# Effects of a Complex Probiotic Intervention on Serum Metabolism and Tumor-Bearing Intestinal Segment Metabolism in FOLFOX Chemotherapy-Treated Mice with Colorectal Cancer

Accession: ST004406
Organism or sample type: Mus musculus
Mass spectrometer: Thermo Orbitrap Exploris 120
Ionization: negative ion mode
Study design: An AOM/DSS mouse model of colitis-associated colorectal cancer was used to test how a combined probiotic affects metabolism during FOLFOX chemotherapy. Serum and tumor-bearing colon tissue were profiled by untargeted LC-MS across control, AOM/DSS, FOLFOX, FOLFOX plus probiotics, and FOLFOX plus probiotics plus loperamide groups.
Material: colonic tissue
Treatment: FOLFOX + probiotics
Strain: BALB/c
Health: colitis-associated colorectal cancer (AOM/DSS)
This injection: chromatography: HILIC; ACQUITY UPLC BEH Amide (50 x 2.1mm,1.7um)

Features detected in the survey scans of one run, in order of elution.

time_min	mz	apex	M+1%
1.25	840.528	8.6e4	-
1.25	210.841	8.6e4	-
1.25	121.971	8.6e4	-
1.25	182.031	8.5e4	-
1.25	356.074	8.4e4	-
1.25	483.271	8.4e4	-
1.25	160.841	8.3e4	-
1.25	163.014	8.3e4	-
1.25	328.167	8.0e4	-
1.25	199.037	7.9e4	-
1.25	295.111	7.8e4	-
1.25	197.021	7.3e4	-
1.25	883.532	7.3e4	-
1.25	469.224	7.1e4	-
1.25	228.812	7.0e4	-
1.25	139.982	6.7e4	-
1.26	136.028	6.2e5	-
1.26	266.921	5.4e5	-
1.26	268.918	4.5e5	-
1.26	320.869	3.8e5	-
1.26	618.955	3.7e5	-
1.26	318.872	3.4e5	-
1.26	282.895	3.4e5	-
1.26	634.929	2.9e5	-
1.26	284.892	2.6e5	-
1.26	616.958	2.6e5	-
1.26	92.025	2.4e5	-
1.26	96.969	2.4e5	-
1.26	632.932	2.4e5	-
1.26	818.539	1.7e5	-
1.26	480.920	1.6e5	-
1.26	496.894	1.3e5	-
1.26	514.865	1.2e5	-
1.26	246.936	1.1e5	-
1.26	764.520	1.0e5	-
1.26	338.042	9.5e4	-
1.26	250.995	9.3e4	-
1.26	477.260	8.8e4	-
1.26	871.579	8.6e4	-
1.26	80.916	8.5e4	-
1.26	270.916	8.5e4	-
1.26	842.543	8.5e4	-
1.26	465.098	8.0e4	-
1.26	331.148	7.5e4	-
1.26	295.937	6.1e4	-
1.27	198.026	4.0e5	-
1.27	331.914	2.3e5	-
1.27	220.008	2.3e5	-
1.27	315.940	2.1e5	-
1.27	293.940	1.9e5	-
1.27	650.904	1.5e5	-
1.27	244.939	1.5e5	-
1.27	480.280	1.2e5	-
1.27	309.914	1.2e5	-
1.27	224.818	1.0e5	-
1.27	244.931	9.7e4	-
1.27	228.953	9.3e4	-
1.27	126.030	7.0e4	-
1.27	90.027	6.3e4	-
1.28	79.957	6.9e5	-
1.28	135.894	5.6e5	-
1.28	171.888	3.6e5	-
1.28	329.917	3.2e5	-
1.28	208.963	3.0e5	-
1.28	821.563	3.0e5	-
1.28	313.943	3.0e5	-
1.28	179.902	2.5e5	-
1.28	132.900	2.4e5	-
1.28	482.917	2.4e5	-
1.28	251.015	2.2e5	-
1.28	195.876	2.1e5	-
1.28	293.051	2.1e5	-
1.28	230.024	2.0e5	-
1.28	367.098	2.0e5	-
1.28	137.891	1.9e5	-
1.28	793.533	1.7e5	-
1.28	282.085	1.6e5	-
1.28	234.955	1.6e5	-
1.28	130.957	1.5e5	-
1.28	209.853	1.5e5	-
1.28	210.960	1.4e5	-
1.28	843.548	1.4e5	-
1.28	345.891	1.3e5	-
1.28	236.871	1.1e5	-
1.28	347.888	1.1e5	-
1.28	277.966	1.1e5	-
1.28	738.506	1.1e5	-
1.28	206.921	1.0e5	-
1.28	251.837	9.5e4	-
1.28	309.024	9.1e4	-
1.28	127.026	8.7e4	-
1.28	127.014	8.6e4	-
1.28	474.074	7.6e4	-
1.28	373.970	7.2e4	-
1.28	105.989	6.5e4	-
1.29	192.989	5.7e5	-
1.29	137.917	5.4e5	-
1.29	177.905	3.9e5	-
1.29	194.986	2.2e5	-
1.29	207.953	2.2e5	-
